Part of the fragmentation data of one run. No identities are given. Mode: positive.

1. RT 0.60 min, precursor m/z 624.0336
331.952	3
393.969	4
455.991	3
475.992	4
477.989	9
540.004	16
558.014	5
622.029	100

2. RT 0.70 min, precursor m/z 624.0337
393.969	4
413.974	3
455.986	4
457.984	3
475.992	4
477.989	6
540.005	16
558.017	4
622.029	100

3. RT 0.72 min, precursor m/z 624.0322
393.967	3
475.993	6
477.986	9
540.005	17
558.017	5
622.029	100

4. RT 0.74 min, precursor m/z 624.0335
393.970	5
475.993	4
477.988	7
540.005	14
558.016	5
622.028	100

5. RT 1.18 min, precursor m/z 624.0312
393.969	4
477.988	5
540.006	17
558.016	5
622.029	100

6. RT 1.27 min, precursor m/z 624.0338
393.968	4
455.987	4
477.989	5
540.005	14
558.013	5
622.029	100

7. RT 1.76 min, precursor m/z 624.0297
393.969	3
415.973	3
475.993	5
477.988	5
540.005	12
558.015	4
622.029	100

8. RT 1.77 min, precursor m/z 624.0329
413.974	5
415.971	3
455.985	4
475.991	4
477.988	6
540.005	16
558.017	6
622.029	100

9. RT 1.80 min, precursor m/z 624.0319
331.951	3
393.969	4
415.971	3
455.986	4
475.991	4
477.988	7
540.004	17
558.016	6
622.029	100

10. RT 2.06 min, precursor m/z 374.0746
117.032	8
124.993	6
135.046	14
145.030	13
151.009	5
152.984	5
163.039	100
164.041	10
167.006	6
185.015	6
197.040	10
213.008	9
215.049	9
231.017	6
237.006	11
255.018	5
267.034	6
341.047	5
359.069	5

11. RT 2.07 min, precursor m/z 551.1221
135.046	5
145.028	11
163.039	100
164.044	9
351.040	4
374.070	6
377.085	5
387.062	9
393.046	13
411.059	15
429.069	9
447.081	4

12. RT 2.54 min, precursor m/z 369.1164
117.036	10
145.028	42
177.054	100
178.058	19
222.111	5

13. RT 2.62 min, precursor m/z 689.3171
222.110	9
293.186	11
369.147	5
529.309	3
590.248	8
591.247	3
618.234	3
644.301	4
661.321	93
662.324	26
663.325	6
672.279	3
689.318	100

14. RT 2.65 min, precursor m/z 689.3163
222.111	19
293.184	8
303.046	6
399.165	4
590.248	7
633.330	3
661.321	64
662.326	33
663.331	6
689.318	100

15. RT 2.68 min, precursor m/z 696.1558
129.053	8
158.999	6
165.054	10
203.023	6
222.111	100
223.115	21
293.185	21
294.191	6
303.048	28
304.049	9
359.004	9
365.071	6
377.017	15
455.216	13
456.219	6
472.243	8
503.045	11
631.092	9
649.101	16
650.115	7
693.347	93
694.353	47

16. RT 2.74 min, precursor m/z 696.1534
185.017	7
201.006	10
219.018	8
221.126	8
222.111	100
223.115	26
293.185	50
294.186	17
303.045	10
457.237	9
474.256	6
503.042	9
531.315	14
692.332	7
693.345	32
694.351	11

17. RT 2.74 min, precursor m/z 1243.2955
303.048	30
304.053	7
325.033	4
331.098	20
332.098	6
419.026	5
629.049	5
630.047	3
633.140	100
634.142	27
635.140	14
649.105	8

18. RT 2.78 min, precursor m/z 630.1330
158.997	23
170.995	12
185.010	20
201.006	30
219.014	21
303.048	100
304.050	16
324.022	21
325.034	15
331.099	76
334.061	23
340.992	22
359.007	22
377.016	57
378.016	17
395.031	23
419.030	21
445.039	13
476.075	14
485.038	15
487.085	12
503.048	18

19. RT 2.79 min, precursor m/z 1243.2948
303.048	29
304.052	6
325.032	3
331.098	15
333.106	5
477.075	4
487.080	5
503.045	6
630.049	6
630.621	3
631.091	7
633.141	100
634.145	35
635.150	4
649.104	7
951.152	5

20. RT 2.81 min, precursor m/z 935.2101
158.994	6
185.011	10
201.005	10
219.016	14
245.031	7
261.029	7
269.031	6
303.049	100
304.051	28
334.058	13
347.063	10
359.011	7
377.017	18
395.026	11
419.025	11
476.082	8
476.576	6
485.033	18
631.094	24
632.094	7
649.108	41
650.112	14

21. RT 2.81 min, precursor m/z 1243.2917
158.995	4
201.005	4
219.016	6
303.050	54
304.054	12
305.050	3
325.032	4
331.099	21
334.060	6
347.060	3
419.026	6
476.079	7
485.046	3
503.047	5
629.044	6
631.089	4
633.143	100
634.144	38
635.147	14
649.105	9
650.113	4

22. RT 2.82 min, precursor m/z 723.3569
153.056	6
193.048	13
220.094	8
222.112	44
223.117	8
250.105	13
251.111	6
252.123	16
253.125	6
287.054	100
288.060	5
293.185	32
321.178	8
323.192	5
529.301	6
531.316	9
532.316	5
689.317	19
690.322	7
720.357	5
721.350	29
723.358	32

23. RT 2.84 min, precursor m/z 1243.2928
303.048	38
304.052	4
324.027	5
325.033	4
331.099	30
332.102	6
334.059	4
347.057	3
365.076	5
487.072	4
629.049	9
631.090	6
633.140	100
633.230	6
634.143	32
635.148	9
649.110	5
650.109	8
951.149	3

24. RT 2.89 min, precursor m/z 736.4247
222.112	10
719.328	9
720.348	8
736.424	100

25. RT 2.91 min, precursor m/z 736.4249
112.112	9
193.047	8
222.112	19
293.182	8
719.324	7
736.423	100

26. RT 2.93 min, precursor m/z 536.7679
112.078	6
121.105	3
145.047	4
149.097	4
161.133	5
255.209	4
256.218	3
414.336	10
415.335	4
456.196	6
456.699	5
457.205	39
457.706	19
458.205	5
526.753	36
527.255	23
527.761	100
528.263	44
528.767	15
529.263	4

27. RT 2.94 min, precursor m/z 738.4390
222.110	6
293.187	4
723.358	5
736.424	88
738.439	100

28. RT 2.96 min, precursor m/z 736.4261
163.037	6
222.110	5
293.179	5
617.155	4
720.356	8
736.425	100

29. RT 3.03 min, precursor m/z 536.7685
112.077	9
414.336	8
457.205	17
457.705	7
458.207	3
526.753	3
527.763	100
528.265	56
528.765	24
529.266	4

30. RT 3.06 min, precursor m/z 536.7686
127.040	4
145.050	7
149.097	4
161.133	13
163.061	3
255.211	6
414.336	7
432.343	6
456.197	4
456.695	3
457.205	64
457.706	30
458.209	11
458.706	6
526.751	4
527.762	100
528.264	46
528.765	16
529.266	5
536.768	7

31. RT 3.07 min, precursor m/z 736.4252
162.125	1
222.114	1
236.125	1
293.185	1
736.425	100

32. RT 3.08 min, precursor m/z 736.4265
162.127	1
736.427	100

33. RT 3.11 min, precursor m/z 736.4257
162.127	2
193.050	2
222.114	2
250.112	1
253.193	1
255.209	1
293.184	3
734.374	2
736.425	100

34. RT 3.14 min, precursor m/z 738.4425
736.425	5
738.442	100

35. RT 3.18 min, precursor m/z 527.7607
93.070	3
97.032	3
115.042	5
127.038	4
145.050	6
163.060	4
193.048	4
414.333	10
415.334	4
416.349	4
456.199	6
456.694	5
457.205	8
457.705	6
518.755	7
519.254	5
519.764	5
520.266	4
527.763	100

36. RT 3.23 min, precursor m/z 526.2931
115.042	9
126.129	13
127.038	10
133.050	11
145.049	41
147.115	11
161.134	49
163.060	30
175.150	10
241.069	10
255.209	32
416.349	100
417.353	32
447.745	11
457.204	89
457.707	37
462.755	10
463.246	10
479.134	9
519.762	46
520.264	25
520.766	18

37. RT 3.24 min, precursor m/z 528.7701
95.053	4
114.090	3
115.039	3
127.039	4
145.051	5
161.132	8
163.060	6
193.046	4
255.211	5
273.218	3
416.353	11
417.352	5
457.204	10
457.705	10
479.133	3
519.254	3
519.764	7
520.261	14
520.755	5
521.269	4
528.769	100

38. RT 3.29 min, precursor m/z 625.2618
125.992	3
331.951	5
414.338	3
423.078	5
455.991	5
475.991	6
477.988	5
494.007	4
540.005	16
541.007	5
558.017	5
622.029	100
623.031	32

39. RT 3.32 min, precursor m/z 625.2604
253.190	3
269.937	4
331.957	3
351.959	3
363.055	4
373.176	3
373.674	3
393.971	5
395.293	5
414.343	3
415.970	3
423.078	10
441.091	5
455.986	5
475.994	5
477.988	13
540.002	20
541.003	6
558.013	7
622.028	100
623.031	38

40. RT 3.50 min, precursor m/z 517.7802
97.030	5
115.041	6
127.040	6
133.050	5
145.050	13
161.133	3
163.061	12
255.211	8
273.220	3
295.101	3
416.352	100
417.355	26
418.358	4

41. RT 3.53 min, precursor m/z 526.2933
97.031	7
114.093	7
115.040	11
126.129	9
127.040	10
133.051	7
145.050	26
161.133	25
163.060	17
255.210	22
358.169	10
416.351	88
417.355	22
447.743	8
457.205	100
457.706	34
458.207	13
462.749	14
463.249	7
519.765	87
520.264	48
520.763	19

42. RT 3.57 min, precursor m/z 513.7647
115.039	6
127.040	8
133.049	8
145.050	9
161.132	6
163.061	10
241.068	7
255.209	10
414.334	23
416.350	100
417.356	16
442.200	9
442.699	5
504.756	9
513.763	94

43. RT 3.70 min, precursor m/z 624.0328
393.968	4
455.987	4
475.992	4
477.989	6
540.005	14
558.014	6
622.029	100
624.034	3

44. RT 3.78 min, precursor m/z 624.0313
413.977	3
415.972	3
455.988	4
475.992	3
477.987	6
540.006	16
558.014	4
622.030	100

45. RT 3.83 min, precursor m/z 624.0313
331.954	3
393.970	3
475.991	4
477.988	6
540.004	16
558.014	7
622.029	100
624.034	4

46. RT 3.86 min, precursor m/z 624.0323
331.953	3
393.967	4
413.975	3
455.983	4
475.994	4
477.987	8
540.005	14
558.018	5
622.028	100

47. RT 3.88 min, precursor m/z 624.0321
393.970	6
415.971	3
475.991	6
477.988	7
540.005	15
558.016	6
622.029	100

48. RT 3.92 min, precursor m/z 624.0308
351.959	3
393.970	5
415.968	3
455.987	5
475.992	5
477.989	8
540.004	16
558.013	7
622.029	100

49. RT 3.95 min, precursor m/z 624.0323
393.970	3
455.987	4
475.993	5
477.990	8
540.005	17
541.007	3
558.016	4
622.029	100
624.031	3

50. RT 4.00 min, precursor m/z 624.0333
331.952	3
393.969	6
413.975	4
455.985	5
475.992	6
477.988	8
540.004	20
558.015	7
622.029	100

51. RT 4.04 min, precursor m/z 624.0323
393.970	3
455.986	3
477.988	6
540.005	12
558.016	5
622.029	100

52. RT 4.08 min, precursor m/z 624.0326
393.971	4
413.974	4
415.969	3
455.983	4
475.992	4
477.989	7
540.004	19
541.007	3
558.017	5
622.028	100
624.034	3

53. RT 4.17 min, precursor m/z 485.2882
158.085	19
199.147	19
209.132	15
213.162	19
227.141	14
319.240	33
320.241	16
337.254	51
338.259	18
412.284	100
413.285	42
414.284	18
430.294	29
431.299	18
470.284	35

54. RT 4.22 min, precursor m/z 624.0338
415.971	3
477.988	4
540.005	13
558.016	5
622.029	100

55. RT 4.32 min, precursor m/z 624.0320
475.992	4
477.987	7
540.004	17
558.018	5
622.029	100

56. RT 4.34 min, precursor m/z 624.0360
393.970	3
415.972	3
455.987	4
475.991	4
477.988	7
540.006	14
558.015	5
622.029	100

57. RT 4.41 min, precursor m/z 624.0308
351.958	3
393.968	7
413.976	4
455.983	4
475.992	7
477.989	6
540.006	13
541.008	3
558.014	5
622.029	100

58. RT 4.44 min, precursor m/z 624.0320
455.982	3
477.985	5
540.005	13
558.013	5
622.029	100

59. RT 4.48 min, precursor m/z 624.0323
331.952	3
393.969	5
413.976	4
475.991	3
477.988	6
540.004	20
558.012	5
622.028	100
624.034	3

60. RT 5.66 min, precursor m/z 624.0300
393.967	5
413.974	4
475.992	4
477.987	7
540.005	14
558.013	6
622.029	100

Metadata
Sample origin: Solanum lycopersicum
MS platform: maXis
Method: maXis QTOF, C18, positive mode
Material: petiole
Data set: 3D Nightshade MaXis
MassIVE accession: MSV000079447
